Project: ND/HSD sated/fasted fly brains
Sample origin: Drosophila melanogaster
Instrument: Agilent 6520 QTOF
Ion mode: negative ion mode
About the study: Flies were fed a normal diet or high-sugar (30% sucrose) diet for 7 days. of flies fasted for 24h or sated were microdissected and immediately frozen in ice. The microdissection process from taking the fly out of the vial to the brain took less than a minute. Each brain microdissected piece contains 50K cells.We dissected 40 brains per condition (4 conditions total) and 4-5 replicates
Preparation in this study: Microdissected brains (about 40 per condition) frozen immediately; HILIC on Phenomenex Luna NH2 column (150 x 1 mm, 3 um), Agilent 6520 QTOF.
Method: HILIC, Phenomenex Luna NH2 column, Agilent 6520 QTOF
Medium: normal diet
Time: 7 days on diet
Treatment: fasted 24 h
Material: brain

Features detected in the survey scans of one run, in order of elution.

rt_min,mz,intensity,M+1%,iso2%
26.69,612.786,1.4e3,-,-
26.69,984.001,6.9e2,-,-
26.70,77.041,1.7e3,-,-
26.70,94.981,6.9e2,-,-
26.72,114.927,9.7e2,-,-
26.72,256.897,6.7e2,-,-
26.74,552.819,2.4e3,-,-
26.75,155.061,1.1e3,-,-
26.75,212.912,9.8e2,-,-
26.75,672.754,7.6e2,-,-
26.77,536.807,2.4e3,-,-
26.77,254.907,1.7e3,-,-
26.77,138.937,1.5e3,-,-
26.77,477.840,1.5e3,-,-
26.77,254.955,1.1e3,-,-
26.77,157.124,1.1e3,-,-
26.77,272.885,1.1e3,-,-
26.77,332.892,9.3e2,-,-
26.77,198.953,9.0e2,-,-
26.77,208.067,8.1e2,-,-
26.77,287.911,7.4e2,-,-
26.77,248.971,7.0e2,-,-
26.77,211.918,7.0e2,-,-
26.77,152.933,6.9e2,-,-
26.77,366.891,6.6e2,-,-
26.79,372.864,1.9e3,-,-
26.79,490.802,1.5e3,-,-
26.79,655.793,1.1e3,-,-
26.79,658.791,1.1e3,-,-
26.79,337.062,8.0e2,-,-
26.79,735.770,7.6e2,-,-
26.79,197.036,7.6e2,-,-
26.80,430.835,2.4e3,-,-
26.80,594.777,2.0e3,-,-
26.80,533.812,1.9e3,-,-
26.80,192.903,1.8e3,-,-
26.80,413.863,1.6e3,-,-
26.80,492.798,7.0e2,-,-
26.80,684.790,6.8e2,-,-
26.80,762.765,6.8e2,-,-
26.82,656.793,2.2e3,-,-
26.82,580.814,1.7e3,-,-
26.82,364.890,1.4e3,-,-
26.82,150.940,9.1e2,-,-
26.82,550.769,7.8e2,-,-
26.82,1030.013,6.8e2,-,-
26.85,657.792,1.5e3,-,-
26.85,700.798,1.2e3,-,-
26.85,390.869,7.7e2,-,-
26.85,613.787,7.3e2,-,-
26.87,640.781,1.0e3,-,-
26.87,838.740,8.1e2,-,-
26.89,276.880,8.9e2,-,-
26.89,759.773,8.0e2,-,-
26.90,257.925,2.4e3,-,-
26.90,270.883,2.3e3,-,-
26.90,637.786,1.0e3,-,-
26.90,786.756,9.0e2,-,-
26.90,459.830,7.2e2,-,-
26.90,614.785,6.9e2,-,-
26.92,439.876,2.5e3,-,-
26.92,318.892,2.1e3,-,-
26.92,554.815,1.0e3,-,-
26.92,285.049,8.9e2,-,-
26.92,340.896,7.2e2,-,-
26.92,209.936,7.2e2,-,-
26.92,742.757,6.6e2,-,-
26.94,499.843,1.6e3,-,-
26.94,339.897,1.4e3,-,-
26.94,581.815,7.4e2,-,-
26.95,259.922,2.2e3,-,-
26.95,519.851,2.1e3,-,-
26.95,413.872,1.6e3,-,-
26.95,354.857,1.4e3,-,-
26.95,196.910,1.3e3,-,-
26.95,208.071,9.8e2,-,-
26.95,681.795,9.7e2,-,-
26.95,330.849,9.1e2,-,-
26.95,373.863,6.7e2,-,-
26.97,502.838,9.6e2,-,-
26.97,212.916,9.0e2,-,-
26.97,595.799,9.0e2,-,-
26.97,663.788,8.9e2,84,-
26.97,317.890,7.7e2,-,-
26.97,864.739,6.7e2,-,-
26.99,353.858,1.4e3,-,-
26.99,477.845,1.1e3,-,-
26.99,551.815,7.3e2,-,-
27.00,319.888,6.9e2,-,-
27.02,682.790,1.5e3,57,46
27.02,622.823,1.2e3,-,-
27.02,655.794,1.1e3,-,-
27.04,343.995,8.4e2,-,-
27.05,196.907,1.6e3,-,-
27.05,226.010,1.1e3,-,-
27.07,441.872,1.9e3,-,-
27.09,225.511,1.8e3,-,-
27.09,442.870,1.4e3,33,-
27.09,478.835,8.2e2,-,-
27.10,209.934,7.2e2,-,-
27.10,285.098,6.7e2,-,-
27.12,371.868,1.6e3,-,-
27.12,254.908,1.4e3,-,-
27.12,260.920,1.4e3,-,-
27.12,640.787,8.6e2,-,-
27.14,257.925,2.4e3,-,-
27.14,380.905,2.2e3,37,-
27.14,458.830,1.8e3,-,-
27.14,214.913,1.8e3,-,-
27.14,176.931,1.1e3,-,-
27.14,285.049,1.1e3,-,-
27.14,276.932,1.0e3,-,-
27.14,699.796,7.9e2,-,-
27.14,235.922,7.8e2,-,-
27.14,295.888,7.4e2,-,-
27.15,270.882,2.1e3,-,-
27.15,457.832,2.1e3,-,-
27.15,560.807,1.4e3,-,-
27.15,596.817,1.4e3,51,-
27.15,137.936,1.2e3,-,-
27.15,155.062,1.1e3,-,-
27.15,364.893,1.1e3,-,-
27.15,379.910,1.0e3,-,-
27.15,312.984,8.2e2,-,-
27.15,332.894,6.6e2,-,-
27.17,520.848,1.8e3,24,-
27.17,501.840,1.6e3,-,-
27.17,138.937,1.3e3,-,-
27.17,253.021,9.3e2,-,-
27.17,621.824,8.6e2,-,-
27.17,340.893,7.0e2,-,-
27.17,171.140,7.0e2,-,-
27.19,288.910,2.1e3,-,-
27.19,455.835,1.7e3,-,-
27.19,291.084,1.0e3,-,-
27.19,379.907,9.9e2,-,-
27.19,640.780,7.6e2,-,-
27.20,416.269,1.1e3,-,-
27.20,356.997,8.4e2,-,-
27.20,150.936,7.3e2,-,-
27.20,176.980,7.1e2,-,-
27.20,209.937,6.6e2,-,-
27.22,415.875,2.1e3,-,-
27.25,186.975,1.3e3,-,-
27.25,478.836,8.4e2,-,-
27.25,276.929,7.9e2,-,-
27.27,235.182,1.6e3,-,-
27.27,364.890,1.2e3,-,-
27.29,166.024,1.1e3,-,-
27.29,137.939,1.1e3,-,-
27.29,914.722,8.3e2,50,-
27.29,171.140,7.8e2,-,-
27.30,553.817,1.1e3,-,-
27.30,435.085,8.3e2,-,-
27.30,143.108,7.2e2,-,-
27.32,214.915,1.6e3,-,-
27.32,275.882,9.3e2,-,-
27.32,915.393,7.1e2,-,-
27.34,208.069,9.8e2,-,-
27.34,291.088,9.7e2,-,-
27.34,915.058,9.5e2,-,-
27.34,330.989,6.6e2,-,-
27.35,255.234,2.4e3,-,-
27.35,914.390,6.8e2,-,-
27.37,923.731,2.3e3,125,-
27.37,157.123,1.5e3,-,-
27.37,281.250,1.5e3,-,-
27.37,313.909,9.7e2,-,-
27.37,143.110,6.6e2,-,-
27.39,693.448,8.1e2,-,-
27.39,478.841,7.8e2,-,-
27.40,695.464,2.1e3,50,-
27.40,929.397,7.4e2,62,-
27.40,256.237,7.0e2,-,-
27.42,933.744,1.2e3,-,-
27.42,773.439,8.9e2,-,-
27.42,137.937,8.5e2,-,-
27.42,934.081,8.3e2,116,-
27.42,933.078,7.1e2,-,-
27.45,288.911,2.3e3,-,-
27.45,853.435,2.0e3,59,-
27.45,851.419,1.7e3,68,-
27.45,671.463,1.3e3,45,-
27.45,265.149,1.1e3,-,-
27.47,933.415,1.5e3,64,-
27.47,827.417,9.9e2,-,-
27.49,644.507,1.0e3,-,-
27.49,775.458,8.7e2,-,-
27.49,931.409,8.2e2,-,-
27.50,829.435,8.9e2,-,-
27.50,272.882,6.6e2,-,-
27.50,366.887,6.6e2,-,-
27.52,339.903,7.1e2,-,-
27.54,673.480,1.1e3,-,-
27.54,260.920,1.0e3,-,-
27.54,143.106,9.9e2,-,-
27.54,330.915,8.5e2,-,-
27.54,291.084,8.3e2,-,-
27.55,699.496,1.8e3,-,-
27.55,855.450,1.5e3,46,-
27.55,287.912,7.8e2,-,-
27.57,631.256,1.6e3,43,-
27.57,475.297,1.4e3,39,-
27.57,293.177,8.4e2,-,-
27.57,314.900,8.3e2,-,-
27.60,283.266,1.4e3,-,-
27.60,260.922,7.3e2,-,-
27.60,138.940,6.6e2,-,-
27.62,288.908,2.2e3,-,-
27.62,413.823,1.4e3,-,-
27.62,441.876,1.1e3,-,-
27.62,596.816,1.0e3,-,-
27.62,595.792,8.5e2,-,-
27.64,173.077,8.6e2,-,-
27.64,635.287,8.0e2,-,-
27.64,212.914,7.8e2,-,-
27.64,640.778,7.0e2,-,-
27.64,983.997,6.7e2,-,-
27.65,477.840,1.4e3,-,-
27.65,311.907,1.2e3,-,-
27.67,413.868,1.3e3,-,-
27.69,272.884,6.7e2,-,-
27.70,339.898,8.7e2,-,-
27.70,134.973,7.2e2,-,-
27.72,439.875,1.6e3,-,-
27.72,208.070,1.0e3,-,-
27.74,596.810,8.1e2,-,-
27.74,728.559,7.4e2,-,-
27.75,379.909,9.6e2,-,-
27.75,956.974,8.9e2,-,-
27.75,637.788,6.9e2,-,-
27.77,330.914,8.8e2,-,-
27.77,434.970,6.6e2,-,-
27.79,234.922,2.6e3,-,-
27.79,255.234,1.5e3,-,-
27.79,291.089,8.7e2,-,-
27.79,366.884,8.7e2,-,-
27.79,114.927,8.3e2,-,-
27.82,196.906,9.6e2,-,-
27.82,1030.009,8.3e2,-,-
27.82,254.906,7.6e2,-,-
27.85,710.976,7.6e2,-,-
27.87,413.824,1.4e3,-,-
27.87,630.795,6.6e2,-,-
27.89,723.479,1.0e3,-,-
27.89,432.829,6.8e2,-,-
27.90,285.045,6.9e2,-,-
27.92,637.786,6.7e2,-,-
27.94,318.891,1.1e3,-,-
27.95,371.865,7.1e2,-,-
27.97,372.863,7.6e2,-,-
27.99,196.904,8.4e2,-,-
28.00,285.101,7.6e2,-,-
28.02,478.840,6.8e2,-,-
28.04,416.876,1.1e3,-,-
28.04,810.964,7.0e2,-,-
28.05,413.865,1.1e3,-,-
28.07,441.875,9.8e2,-,-
28.07,595.782,6.9e2,-,-
28.10,274.883,1.5e3,-,-
28.10,176.046,1.2e3,-,-
28.10,596.809,7.7e2,-,-
28.12,655.793,7.6e2,-,-
28.14,711.479,7.0e2,55,-
28.19,723.481,1.7e3,-,-
28.19,697.464,6.8e2,-,-
28.20,435.085,1.1e3,-,-
28.24,724.487,1.1e3,53,-
28.24,710.975,1.0e3,-,-
28.25,283.263,8.8e2,-,-
28.27,502.840,8.3e2,-,-
28.29,937.484,8.4e2,45,-
28.30,339.897,7.3e2,-,-
28.32,260.921,7.1e2,-,-
28.34,354.853,8.6e2,-,-
28.34,171.142,7.6e2,-,-
28.34,372.866,7.0e2,-,-
28.34,478.834,6.8e2,-,-
28.35,413.873,1.3e3,-,-
28.35,520.847,1.2e3,33,-
28.35,143.108,9.2e2,-,-
28.35,291.084,8.7e2,-,-
28.35,173.078,8.5e2,-,-
28.35,560.807,8.4e2,-,-
28.35,379.910,8.4e2,-,-
28.35,374.854,7.3e2,-,-
28.35,137.936,7.2e2,-,-
28.35,553.824,7.2e2,-,-
28.37,196.903,1.2e3,-,-
28.37,314.903,9.3e2,-,-
28.37,138.939,9.1e2,-,-
28.37,176.044,8.8e2,-,-
28.37,468.240,8.4e2,84,-
28.37,371.868,8.3e2,-,-
28.40,697.459,7.2e2,-,-
28.42,413.825,1.4e3,-,-
28.44,637.781,7.3e2,-,-
28.44,193.053,6.8e2,-,-
28.45,469.246,7.5e2,-,-
28.45,810.968,6.9e2,-,-
28.47,330.914,8.1e2,-,-
28.49,413.865,1.1e3,-,-
28.59,439.877,1.2e3,-,-
28.60,710.980,7.8e2,-,-
28.62,697.467,6.8e2,-,-
28.64,272.881,7.4e2,-,-
28.64,682.797,7.1e2,-,-
28.65,415.874,1.5e3,-,-
28.65,595.782,7.0e2,-,-
28.67,354.852,7.9e2,-,-
28.67,193.055,6.9e2,-,-
28.67,810.963,6.8e2,-,-
28.69,260.917,7.7e2,-,-
28.74,596.810,1.0e3,-,-
28.77,413.850,1.0e3,-,-
28.79,516.798,8.5e2,-,-
28.79,691.979,7.7e2,-,-
28.79,554.817,7.4e2,-,-
28.79,417.073,6.9e2,-,-
28.80,176.045,1.5e3,-,-
28.80,235.181,1.2e3,-,-
28.80,260.917,9.7e2,-,-
28.80,682.790,8.6e2,47,-
28.80,537.808,8.5e2,-,-
28.80,639.781,8.0e2,-,-
28.80,174.059,6.6e2,-,-
28.82,274.881,2.1e3,-,-
28.82,318.888,1.7e3,-,-
28.82,499.842,1.2e3,-,-
28.82,186.974,1.0e3,-,-
28.82,372.866,7.6e2,-,-
28.82,114.928,7.3e2,-,-
28.82,339.898,6.6e2,-,-
28.84,293.178,8.4e2,-,-
28.84,478.839,7.0e2,-,-
28.84,177.039,6.7e2,-,-
28.85,723.982,1.5e3,-,-
28.85,233.046,8.4e2,-,-
28.87,270.882,2.1e3,-,-
28.87,710.473,1.5e3,-,-
28.87,208.070,1.4e3,-,-
28.87,143.108,1.1e3,-,-
28.87,265.146,7.8e2,-,-
28.87,137.936,7.5e2,-,-
28.87,177.044,7.4e2,-,-
28.87,502.839,7.4e2,-,-
28.87,59.015,6.9e2,-,-
28.89,579.816,1.9e3,-,-
28.89,458.830,1.6e3,-,-
28.89,214.913,1.3e3,-,-
28.89,455.838,1.3e3,-,-
28.89,285.047,1.1e3,-,-
28.89,595.780,1.0e3,-,-
28.89,416.873,9.7e2,-,-
28.89,150.937,9.7e2,-,-
28.89,138.936,9.1e2,-,-
28.89,173.078,9.0e2,-,-
28.89,98.953,8.7e2,-,-
28.89,114.926,7.8e2,-,-
28.89,152.931,7.8e2,-,-
28.89,657.792,7.4e2,-,-
28.89,254.910,7.2e2,-,-
28.89,176.932,7.0e2,-,-
28.89,253.020,6.8e2,-,-
28.90,288.909,2.4e3,19,-
28.90,293.891,1.6e3,-,-
28.90,116.963,1.6e3,-,-
28.90,257.925,1.5e3,-,-
28.90,413.858,1.1e3,-,-
28.90,287.910,9.8e2,-,-
28.90,364.888,9.1e2,-,-
28.90,212.917,7.6e2,-,-
28.90,198.953,7.5e2,-,-
28.90,516.806,7.1e2,-,-
28.92,260.921,1.0e3,-,-
28.92,171.138,9.5e2,-,-
28.92,442.870,8.4e2,-,-
28.94,247.052,6.7e2,-,-
29.07,439.876,1.4e3,-,-
29.09,293.895,1.4e3,-,-
29.09,143.108,7.7e2,-,-
29.10,413.823,1.1e3,-,-
29.10,287.910,7.6e2,-,-
29.12,255.232,1.4e3,27,-
29.12,711.480,7.3e2,-,-
29.14,810.460,8.4e2,-,-
29.14,434.972,7.7e2,-,-
29.17,1041.042,1.3e3,-,-
29.17,283.265,1.1e3,-,-
29.19,637.782,6.8e2,-,-
29.20,722.471,8.4e2,-,-
29.22,364.890,8.2e2,-,-
29.25,595.772,7.0e2,-,-
29.25,253.019,6.9e2,-,-
29.29,294.890,1.4e3,20,-
29.29,710.974,1.1e3,-,-
29.29,596.816,7.6e2,-,-
29.30,458.833,1.1e3,-,-
29.30,314.902,9.3e2,-,-
29.30,260.920,7.2e2,-,-
